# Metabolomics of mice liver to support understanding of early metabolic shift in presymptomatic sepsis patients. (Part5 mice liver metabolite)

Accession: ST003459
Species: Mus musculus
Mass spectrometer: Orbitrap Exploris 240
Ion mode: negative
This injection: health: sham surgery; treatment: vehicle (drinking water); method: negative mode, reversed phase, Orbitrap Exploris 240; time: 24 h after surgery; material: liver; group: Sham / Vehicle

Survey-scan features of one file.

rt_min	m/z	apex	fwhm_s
0.13	207.837	4.3e5	10
0.13	205.840	4.1e5	11
0.16	137.899	5.1e5	7
0.16	102.949	3.7e5	7
0.17	211.918	5.4e5	13
0.19	135.902	2.0e6	11
0.19	215.868	1.4e6	10
0.19	125.873	1.3e6	11
0.19	137.899	6.0e5	5
0.21	177.957	4.5e5	18
0.23	98.907	3.4e5	3
0.25	231.932	7.0e5	49
0.25	187.942	5.6e5	50
0.27	146.939	2.9e6	12
0.27	190.928	1.7e6	12
0.27	102.949	1.0e6	9
0.27	198.936	1.0e6	51
0.27	336.859	8.4e5	8
0.27	98.907	5.3e5	7
0.29	180.900	3.6e5	19
0.34	132.868	1.5e6	10
0.34	134.865	1.5e6	25
0.34	155.874	7.1e5	28
0.35	157.872	5.2e5	30
0.35	136.863	5.1e5	26
0.39	132.868	1.3e6	19
0.45	125.873	8.7e5	4
0.57	112.986	4.9e5	26
0.72	102.949	3.7e5	4
0.73	197.902	5.9e5	44
0.77	102.949	3.6e5	6
0.86	225.897	2.1e6	45
0.86	215.868	1.6e6	35
0.86	125.873	1.4e6	21
0.86	217.866	1.1e6	37
0.86	207.837	4.1e5	34
0.90	102.949	3.7e5	4
0.95	205.840	4.2e5	31
0.97	112.986	6.2e5	23
1.01	174.956	3.3e6	4
1.01	158.979	3.1e6	4
1.01	235.926	3.0e6	55
1.01	145.931	2.7e6	57
1.01	272.959	1.4e6	3
1.01	130.984	1.3e6	4
1.01	207.931	1.1e6	53
1.01	146.961	7.1e5	3
1.01	288.937	5.6e5	3
1.01	114.989	4.3e5	3
1.02	304.908	4.0e5	4
1.03	170.833	3.6e5	4
1.06	68.996	7.5e5	31
1.07	178.880	7.7e5	2
1.07	213.086	3.8e5	2
1.08	96.970	9.0e6	3
1.08	112.986	7.0e6	3
1.08	128.960	6.0e6	3
1.08	180.931	1.3e6	2
1.08	164.957	1.1e6	3
1.08	264.934	9.0e5	3
1.08	196.947	7.5e5	3
1.08	270.900	5.3e5	3
1.08	180.973	4.4e5	3
1.09	155.874	1.3e6	2
1.09	157.872	9.0e5	4
1.10	259.022	1.3e6	5
1.11	197.808	5.3e7	2
1.11	195.811	4.4e7	2
1.11	199.805	2.5e7	2
1.11	201.802	5.1e6	2
1.11	193.816	2.7e6	2
1.11	205.840	1.1e6	2
1.11	215.033	1.0e6	2
1.11	209.834	4.3e5	2
1.12	160.842	6.2e6	4
1.12	132.030	2.9e6	3
1.12	164.836	2.2e6	4
1.12	132.868	1.7e6	5
1.12	104.035	1.7e6	3
1.12	134.865	1.6e6	5
1.12	207.837	1.1e6	3
1.12	171.006	7.2e5	3
1.12	136.863	6.6e5	5
1.12	129.019	4.5e5	3
1.12	131.046	4.3e5	5
1.12	125.873	3.9e5	3
1.12	161.850	3.6e5	3
1.13	124.007	6.0e6	3
1.13	78.959	3.1e6	3
1.13	154.062	2.1e6	3
1.13	235.850	1.4e6	3
1.13	191.020	1.3e6	3
1.13	147.030	5.6e5	3
1.15	231.932	1.7e7	5
1.15	187.942	1.4e7	5
1.15	110.985	3.5e6	3
1.15	232.931	1.8e6	5
1.15	188.941	1.3e6	5
1.15	193.035	9.5e5	3
1.15	157.931	8.5e5	5
1.15	229.937	8.5e5	5
1.15	185.947	7.3e5	5
1.15	143.952	6.2e5	5
1.15	175.942	5.4e5	5
1.15	233.930	4.5e5	5
1.15	168.043	4.3e5	3
1.15	189.940	4.2e5	5
1.15	141.936	3.9e5	5
1.15	228.064	3.7e5	3
1.15	191.067	3.6e5	3
1.16	229.012	8.9e5	3
1.16	214.049	7.4e5	3
1.16	218.078	4.3e5	3
1.16	186.934	4.0e5	5
1.17	324.094	1.3e6	4
1.17	161.057	3.8e5	4
1.18	195.051	4.1e7	3
1.18	177.040	7.7e5	3
1.18	127.051	4.9e5	3
1.19	145.062	5.7e6	4
1.20	175.072	3.3e6	3
1.20	118.051	2.8e6	3
1.20	173.104	8.1e5	3
1.21	165.041	1.0e7	3
1.21	245.043	6.6e6	3
1.21	302.101	1.8e6	3
1.21	219.062	1.5e6	3
1.21	298.115	1.0e6	3
1.21	325.126	9.2e5	3
1.21	202.084	8.3e5	3
1.21	242.080	6.9e5	3
1.21	189.052	5.7e5	3
1.21	323.979	4.2e5	4
1.21	171.041	4.0e5	3
1.22	179.056	3.3e7	3
1.22	146.046	2.0e7	3
1.22	89.024	1.4e7	3
1.22	367.105	1.3e7	3
1.22	225.062	6.2e6	3
1.22	71.014	5.6e6	3
1.22	119.035	5.2e6	3
1.22	101.024	4.3e6	3
1.22	113.024	3.9e6	3
1.22	366.109	3.7e6	3
1.22	161.046	3.3e6	4
1.22	547.170	3.0e6	3
1.22	143.035	1.9e6	3
1.22	291.049	1.5e6	3
1.22	202.079	1.3e6	5
1.22	151.077	1.2e6	3
1.22	383.100	1.2e6	3
1.22	131.035	1.1e6	3
1.22	353.090	8.7e5	3
1.22	149.046	8.4e5	3
1.22	412.031	7.3e5	4
1.22	546.173	6.7e5	3
1.22	102.056	6.6e5	3
1.22	152.996	5.9e5	3
1.22	319.984	5.7e5	4
1.22	85.030	4.8e5	3
1.22	87.009	4.8e5	4
1.22	246.073	4.5e5	3
1.22	245.971	3.8e5	3
1.22	277.033	3.8e5	4
1.23	205.083	2.7e6	3
1.23	126.905	6.7e5	3
1.23	181.072	5.7e5	3
1.23	403.036	5.1e5	4
1.23	277.973	4.3e5	5
1.23	355.088	4.2e5	3
1.23	94.981	4.0e5	3
1.23	259.105	4.0e5	3
1.23	369.123	3.5e5	2
1.23	102.949	3.5e5	11
1.23	224.804	3.4e5	3
1.24	215.033	2.6e7	5
1.24	232.094	3.4e6	3
1.27	203.068	2.0e6	2
1.27	71.014	1.1e6	3
1.27	209.067	4.9e5	3
1.28	112.986	4.5e6	9
1.28	293.049	1.2e6	4
1.28	68.996	1.0e6	9
1.29	155.874	1.1e6	3
1.29	157.872	7.9e5	3
1.31	303.921	1.0e6	4
1.31	267.944	5.2e5	3
1.32	134.865	6.3e5	14
1.33	185.022	7.4e6	3
1.33	256.060	3.0e6	3
1.33	406.112	1.3e6	3
1.33	334.076	1.3e6	3
1.33	273.911	7.6e5	4
1.33	283.079	3.9e5	3
1.34	309.887	8.0e5	3
1.34	311.884	5.0e5	3
1.36	368.059	1.0e6	3
1.37	157.037	1.3e6	3
1.38	68.996	1.0e6	3
1.39	189.088	5.2e5	3
